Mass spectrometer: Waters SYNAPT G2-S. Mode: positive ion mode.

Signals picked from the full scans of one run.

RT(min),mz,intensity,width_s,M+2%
23.14,710.188,4.0e2,37,-
23.15,1025.276,7.9e2,12,-
23.15,952.258,4.7e2,5,-
23.15,1170.299,3.7e2,5,-
23.15,1192.064,4.4e2,4,-
23.18,1099.291,6.1e2,9,-
23.18,1128.278,6.9e2,5,-
23.20,1172.320,6.5e2,5,-
23.20,191.069,5.4e2,9,-
23.21,550.619,4.9e2,6,-
23.21,836.229,4.6e2,6,-
23.21,448.041,7.8e2,17,-
23.21,614.174,4.2e2,8,-
23.29,230.242,4.7e2,13,-
23.29,1132.279,4.6e2,9,-
23.29,1173.303,3.6e2,11,-
23.30,799.216,5.9e2,6,-
23.30,763.199,4.3e2,3,-
23.30,911.233,3.8e2,7,-
23.31,877.246,7.6e2,3,-
23.32,713.052,4.9e2,11,-
23.32,252.032,4.0e2,14,-
23.35,1058.271,6.0e2,5,-
23.35,415.027,4.2e2,31,-
23.35,263.100,4.2e2,10,-
23.36,1194.060,4.5e2,15,-
23.37,442.169,3.8e2,2,-
23.38,1132.290,6.3e2,11,-
23.38,391.045,6.3e2,2,-
23.38,751.213,5.3e2,14,-
23.38,268.293,4.4e2,2,-
23.39,519.977,6.2e2,11,-
23.40,236.055,8.6e2,4,-
23.40,442.050,6.1e2,5,-
23.40,1173.312,5.3e2,12,-
23.40,281.045,4.7e2,6,-
23.42,242.279,7.6e2,17,-
23.45,1025.280,8.4e2,5,-
23.46,1057.279,6.4e2,6,-
23.46,391.044,4.0e2,9,-
